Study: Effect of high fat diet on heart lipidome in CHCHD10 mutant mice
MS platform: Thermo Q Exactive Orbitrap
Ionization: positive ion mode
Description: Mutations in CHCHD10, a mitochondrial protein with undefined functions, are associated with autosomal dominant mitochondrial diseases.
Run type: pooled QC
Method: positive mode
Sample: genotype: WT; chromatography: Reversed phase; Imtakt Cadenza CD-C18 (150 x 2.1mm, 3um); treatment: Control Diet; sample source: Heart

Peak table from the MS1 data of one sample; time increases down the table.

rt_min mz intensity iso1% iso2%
19.35 796.619 7.1e7 49 13
19.35 608.524 1.3e7 47 9
19.35 684.555 1.2e7 47 11
19.37 800.614 1.2e8 50 16
19.37 770.604 2.9e7 40 -
19.37 822.634 2.3e7 53 9
19.39 838.630 1.2e9 53 16
19.39 610.183 5.2e7 52 36
19.39 564.534 1.4e7 34 11
19.39 546.524 1.4e7 45 -
19.41 862.629 1.2e8 59 -
19.41 820.583 2.4e7 52 20
19.41 337.273 9.8e6 24 -
19.45 813.617 1.6e8 - -
19.47 794.568 1.9e9 51 15
19.47 653.549 2.4e7 50 11
19.49 816.550 1.7e7 46 17
19.49 755.572 1.2e7 23 -
19.51 864.643 4.2e7 49 -
19.53 770.568 1.0e8 47 12
19.57 1187.748 7.0e7 69 27
19.57 772.620 4.1e7 49 12
19.57 820.619 3.1e7 54 -
19.57 1169.737 2.2e7 70 -
19.59 634.539 7.6e7 46 10
19.59 850.629 4.7e7 54 14
19.59 782.568 4.1e7 49 18
19.59 599.502 3.5e7 43 11
19.61 663.452 1.1e8 47 10
19.61 764.572 4.8e7 50 15
19.61 680.479 2.3e7 51 15
19.61 750.559 1.7e7 57 -
19.63 762.599 8.5e8 47 13
19.63 752.558 4.2e8 49 14
19.63 702.542 5.5e7 44 -
19.65 779.577 6.8e7 - -
19.71 788.615 5.0e9 50 14
19.79 759.636 1.1e9 50 13
19.79 822.634 1.2e7 52 -
19.82 811.666 2.1e8 50 14
19.84 796.583 1.5e8 48 15
19.86 820.583 2.5e7 50 -
19.86 755.577 1.0e7 22 -
19.88 814.629 4.4e8 51 14
19.88 728.557 1.2e8 48 12
19.88 790.574 1.5e7 49 12
19.88 781.588 1.0e7 18 -
19.90 785.651 4.0e8 52 13
19.90 770.568 2.7e7 49 -
19.92 658.539 5.7e7 39 -
19.92 798.635 1.3e7 44 12
19.92 660.554 1.2e7 42 -
19.94 537.534 5.9e8 39 8
19.94 638.654 1.3e8 44 10
19.94 624.639 4.7e7 43 9
19.96 684.555 6.4e7 49 12
19.96 1074.061 2.3e7 75 28
19.98 852.645 1.2e7 54 14
20.06 808.583 1.7e7 50 -
20.08 778.573 1.5e8 51 -
20.08 874.666 2.1e7 56 19
20.10 720.552 2.3e7 42 10
20.12 772.584 1.7e7 47 -
20.16 746.568 1.8e8 46 12
20.16 864.645 3.2e7 53 -
20.19 848.650 2.1e7 59 -
20.19 754.573 1.8e7 49 15
20.19 824.650 1.6e7 49 15
20.19 828.646 1.1e7 57 -
20.20 831.693 3.7e7 53 17
20.22 776.614 2.0e7 50 16
20.24 761.651 4.0e7 45 12
20.26 802.630 1.6e8 50 14
20.26 684.202 1.5e8 63 46
20.26 840.645 9.1e7 53 15
20.28 634.539 3.6e7 46 9
20.28 866.660 2.1e7 51 14
20.28 746.604 1.8e7 46 -
20.28 813.682 1.1e7 55 12
20.28 805.676 1.0e7 47 15
20.30 772.620 1.6e7 - -
20.32 660.555 9.0e7 43 10
20.34 773.652 5.2e8 49 12
20.34 584.524 2.8e7 44 9
20.34 1189.763 2.3e7 63 24
20.34 795.634 1.2e7 43 11
20.36 686.570 4.3e7 50 12
20.36 830.604 2.2e7 60 22
20.42 804.588 2.3e8 53 15
20.42 850.666 1.1e7 56 13
20.44 799.667 1.9e8 51 15
20.44 748.620 9.1e7 47 12
20.44 780.588 8.7e7 52 -
20.46 826.570 1.3e7 52 -
20.48 824.650 1.7e7 51 -
20.50 774.635 2.1e7 65 18
20.54 610.540 1.7e8 39 9
20.54 548.539 1.3e8 38 8
20.54 566.550 1.2e8 43 8
20.54 615.495 2.7e7 43 8
20.54 588.532 2.2e7 40 8
20.54 575.502 1.9e7 42 10
20.54 631.469 9.8e6 35 9
20.56 313.273 1.3e7 23 2
20.58 636.555 4.7e8 44 10
20.58 641.510 7.6e7 43 10
20.58 337.273 2.7e7 22 -
20.58 657.484 2.5e7 37 12
20.58 339.289 2.2e7 25 4
20.61 601.518 3.8e7 45 10
20.61 619.528 2.5e7 42 12
20.63 782.601 1.6e7 50 13
20.63 718.609 1.4e7 46 13
20.65 592.565 7.6e7 44 9
20.65 574.555 6.8e7 41 8
20.65 614.548 1.7e7 45 9
20.65 807.607 1.1e7 - -
20.67 660.555 1.5e7 49 -
20.71 816.645 3.1e8 53 15
20.71 686.570 3.1e7 48 13
20.71 842.661 2.7e7 53 16
20.73 780.589 6.6e7 48 -
20.73 835.664 4.1e7 55 15
20.73 704.557 1.0e7 54 -
20.76 813.682 1.3e9 54 15
20.76 790.630 1.1e8 51 13
20.76 730.573 3.0e7 41 -
20.84 662.571 2.5e7 47 13
20.84 552.607 1.3e7 45 9
20.86 787.667 1.8e9 50 14
20.86 809.649 5.9e7 49 13
20.86 605.583 5.8e7 38 9
20.86 570.546 1.5e7 37 6
20.88 825.622 1.0e7 51 19
20.96 756.589 2.2e7 43 -
21.02 712.586 1.1e7 53 -
21.06 686.571 7.7e7 48 -
21.06 691.526 2.0e7 45 -
21.09 758.220 8.0e7 73 57
21.09 688.586 4.6e7 51 12
21.09 774.599 1.8e7 47 12
21.09 580.565 1.8e7 41 10
21.09 562.555 1.6e7 41 9
21.09 693.541 1.1e7 51 12
21.11 806.604 1.2e7 52 -
21.16 565.566 6.5e8 40 8
21.16 666.686 1.5e8 45 12
21.16 652.670 5.7e7 44 10
21.16 1130.124 3.3e7 81 32
21.16 816.701 1.5e7 27 7
21.16 638.655 1.2e7 45 11
21.18 587.547 2.0e7 38 6
21.20 606.581 1.3e7 40 8
21.22 827.698 1.3e7 55 15
21.27 789.682 2.5e7 50 13
21.31 823.664 3.7e7 51 14
21.33 801.683 4.8e8 51 14
21.37 662.570 2.0e8 45 -
21.37 586.540 2.6e7 - -
21.37 645.544 1.5e7 41 -
21.37 341.304 1.2e7 23 -
21.37 551.502 1.2e7 42 10
21.40 612.555 2.7e8 41 9
21.40 577.518 6.0e7 43 9
21.40 617.510 4.6e7 42 10
21.40 313.273 3.6e7 21 2
21.40 667.526 3.3e7 43 -
21.40 633.484 1.2e7 39 13
21.42 339.289 9.1e7 22 2
21.42 776.651 2.1e7 50 15
21.42 621.544 1.5e7 46 10
21.42 595.529 1.0e7 43 10
21.44 638.571 4.3e8 45 11
21.44 603.533 5.7e7 43 11
21.44 659.500 1.7e7 49 16
21.47 643.526 7.6e7 42 -
21.53 669.541 1.1e7 46 12
21.55 664.586 6.1e7 47 12
21.57 594.581 1.6e8 45 9
21.57 576.571 1.5e8 41 9
21.57 646.612 3.9e7 47 10
21.57 616.563 2.8e7 45 11
21.57 628.602 2.3e7 50 11
21.64 844.677 1.9e7 54 16
21.64 818.662 1.1e7 48 20
21.66 620.597 7.4e7 44 10
21.66 602.586 5.2e7 45 11
21.66 642.580 1.5e7 46 11
21.68 688.586 1.3e7 49 -
21.71 832.238 2.2e7 73 63
21.73 815.699 7.4e8 52 15
21.73 837.680 4.8e7 55 15
21.80 870.693 1.3e7 58 19
21.94 690.602 1.2e7 51 12
21.97 608.597 4.0e7 45 10
21.97 590.586 3.2e7 43 9
21.99 628.550 1.4e7 42 10
21.99 772.272 1.3e7 70 55
22.01 654.566 5.6e7 46 11
22.01 616.602 2.0e7 47 11
22.04 634.612 3.3e7 44 10
22.04 829.714 2.1e7 44 9
22.06 593.597 2.2e8 42 9
22.06 694.717 5.9e7 50 12
22.06 680.701 2.3e7 49 12
22.10 680.581 8.4e7 47 12
22.13 706.596 3.0e7 48 14
22.13 671.557 1.3e7 48 11
22.15 666.602 7.6e7 46 12
22.15 645.542 1.8e7 44 8
22.15 614.571 1.7e7 47 11
22.17 640.586 1.0e8 43 10
22.17 605.549 1.9e7 43 10
22.17 339.289 1.3e7 23 -
22.17 341.304 1.1e7 25 3
22.22 648.628 1.3e8 46 11
22.22 670.610 1.7e7 47 12
22.24 630.617 7.9e7 47 11
22.24 692.617 1.3e7 50 16
22.26 872.708 1.6e7 54 19
22.26 644.594 1.4e7 44 9
22.26 846.693 1.2e7 56 15
22.29 622.612 2.2e8 45 10
22.29 604.602 1.7e8 46 10
22.33 824.653 2.1e7 59 17
22.33 843.730 1.3e7 52 16
22.35 846.291 1.1e7 77 64
22.40 744.591 8.4e7 55 15
22.40 727.565 5.4e7 55 15
22.42 597.487 1.4e7 41 -
22.47 647.502 1.0e8 46 -
22.49 814.669 8.0e8 60 19
22.49 797.642 9.7e6 55 -
22.53 636.628 1.2e8 44 10
22.53 618.617 8.5e7 47 10
22.53 608.669 1.3e7 43 -
22.56 623.502 2.2e7 44 -
22.58 682.597 2.8e8 46 11
22.58 708.612 1.1e8 52 13
22.58 656.581 6.8e7 44 10
22.58 573.487 3.7e7 39 -
22.58 734.628 1.2e7 47 18
22.62 599.502 6.7e8 44 -
22.67 694.633 1.3e7 48 13
22.69 668.617 1.4e7 48 11
22.74 625.518 8.5e7 45 -
22.74 649.518 2.0e7 49 23
22.76 650.643 1.3e8 46 11
22.76 632.633 8.1e7 48 11
22.86 601.517 2.4e8 40 9
22.93 627.533 2.7e7 46 12
22.97 736.643 6.0e7 52 14
22.97 866.778 1.2e7 56 -
22.99 710.628 1.8e8 50 13
22.99 762.659 1.1e7 52 -
23.02 684.612 5.0e7 45 11
23.02 575.503 1.1e7 44 -
23.08 882.731 6.3e7 75 22
23.08 839.664 2.2e7 50 -
23.08 399.252 1.4e7 27 -
23.08 523.377 1.4e7 34 -
23.08 455.315 1.3e7 37 -
23.10 812.653 3.2e9 61 19
23.10 795.627 1.4e9 59 18
23.10 855.681 3.8e7 69 24
23.10 713.549 3.3e7 46 14
23.10 645.486 2.9e7 48 -
23.10 535.377 2.6e7 42 -
23.10 603.439 2.5e7 46 11
23.10 467.315 2.3e7 35 -
23.10 577.424 2.0e7 42 9
23.10 896.746 1.7e7 82 33
23.10 671.502 1.6e7 48 17
23.10 509.362 1.6e7 35 -
23.10 591.440 1.4e7 44 15
23.10 441.299 1.4e7 30 -
23.10 659.502 1.4e7 49 13
23.10 817.609 1.1e7 54 20
23.10 763.601 1.0e7 65 29
23.12 868.715 1.6e7 65 22
23.12 854.702 1.2e7 - -
23.19 1056.833 1.4e7 76 32
23.25 894.809 1.5e7 65 20
23.27 577.518 1.6e7 43 9
23.27 992.768 9.8e6 65 -
23.30 738.659 7.3e7 54 14
23.30 764.675 5.6e7 51 14
23.32 790.690 3.1e7 56 -
23.32 864.763 1.1e7 58 -
23.34 712.644 1.9e7 49 13
23.36 890.779 1.6e7 62 -
23.36 916.794 1.2e7 62 -
23.39 816.706 3.0e7 57 -
23.41 840.706 1.1e7 62 -
23.43 842.721 3.2e7 57 -
23.45 892.737 2.4e7 65 -
23.45 866.721 1.8e7 57 -
23.47 918.753 3.1e7 69 -
23.47 798.674 1.8e7 67 20
23.49 944.768 9.3e7 67 -
23.49 994.784 3.0e7 69 -
23.51 968.768 2.8e7 67 -
23.54 868.737 3.4e7 59 -
23.58 892.794 1.5e7 56 -
23.60 880.716 6.2e8 65 22
23.60 863.689 1.9e8 64 21
23.60 792.706 1.5e8 57 17
23.60 766.690 9.2e7 55 15
23.60 996.798 3.4e7 69 -
23.60 740.675 1.9e7 49 11
23.60 918.809 1.0e7 66 -
23.63 818.721 1.7e8 57 18
23.64 970.783 6.7e7 68 -
23.67 844.737 2.0e8 61 -
23.71 896.768 3.6e8 62 -
23.71 870.752 2.1e8 60 -
23.71 894.752 8.4e7 64 -
23.71 980.861 9.8e6 81 -
23.74 946.783 3.2e8 69 -
23.74 920.768 2.5e8 63 -
23.78 832.737 1.5e7 66 -
23.80 972.798 8.8e7 71 -
23.80 858.752 1.5e7 68 -
23.83 998.814 5.2e7 69 -
23.83 884.769 1.1e7 64 -
23.89 894.809 1.0e7 66 -
23.91 846.753 1.2e9 60 19
23.91 820.737 8.7e8 57 18
23.91 794.721 3.8e8 54 16
23.91 768.706 4.3e7 55 15
23.91 930.846 3.8e7 58 22
23.91 904.830 3.1e7 59 21
23.91 916.831 2.5e7 70 -
23.91 890.815 2.4e7 54 -
23.91 878.814 1.6e7 55 21
23.91 864.799 1.3e7 51 22
23.91 549.487 1.3e7 43 -
23.91 851.708 1.3e7 76 26
23.93 575.503 1.3e7 53 -
23.95 968.862 2.6e7 71 -
23.95 877.724 1.2e7 63 -
23.97 898.783 1.4e9 63 -
23.97 872.768 1.1e9 60 -
23.97 982.877 3.8e7 66 -
23.97 956.861 3.6e7 56 -
23.97 942.846 2.5e7 71 -
23.97 903.739 1.4e7 76 41
23.97 892.791 1.2e7 77 -
24.01 948.799 3.8e8 67 -
24.01 974.814 8.9e7 65 -
24.03 922.783 4.8e8 65 -
24.03 1006.877 1.2e7 69 -
24.08 808.737 1.3e7 59 19
24.10 860.768 4.2e7 63 18
24.10 886.784 3.8e7 64 20
24.10 1000.829 3.4e7 72 -
24.10 834.753 2.9e7 57 22
24.12 924.798 6.9e8 63 -
24.12 950.814 3.9e8 65 -
24.12 1008.892 1.8e7 72 28
24.12 912.799 1.6e7 67 -
24.12 994.877 1.5e7 64 -
24.12 929.754 1.2e7 56 -
24.12 1026.845 1.0e7 66 -
24.14 976.830 8.4e7 65 -
24.19 932.861 4.2e7 74 -
24.19 1002.844 1.8e7 - -
24.19 853.724 1.1e7 45 -
24.20 829.797 1.7e8 58 17
24.20 918.846 3.2e7 72 -
24.20 892.830 1.8e7 - -
24.20 828.790 1.1e7 - -
24.22 848.768 1.8e9 60 19
24.22 822.753 8.4e8 58 17
24.22 549.487 2.8e7 37 -
24.22 603.534 1.5e7 45 -
24.25 874.784 2.4e9 62 20
24.25 900.799 1.9e9 63 22
24.25 575.502 3.3e7 37 -
24.25 577.519 2.2e7 48 13
24.27 796.737 7.1e7 56 17
24.27 958.877 4.7e7 80 -
24.27 984.893 3.8e7 59 -
24.27 944.862 3.7e7 63 -
24.27 970.878 2.6e7 57 -
24.27 601.518 2.4e7 45 -
24.27 906.846 2.3e7 62 -
24.27 848.683 1.0e7 - -
24.29 893.835 1.2e7 - -
24.31 879.739 1.2e7 60 -
24.33 1003.848 1.3e7 - -
24.33 905.754 1.2e7 52 -
24.35 1010.908 1.0e7 77 -
24.39 1036.923 9.6e6 56 -
24.41 926.814 3.8e8 64 -
24.41 952.829 3.0e8 65 -
24.41 978.845 9.1e7 72 -
24.41 888.799 8.4e7 59 21
24.41 862.784 7.4e7 64 22
24.41 914.815 4.8e7 63 26
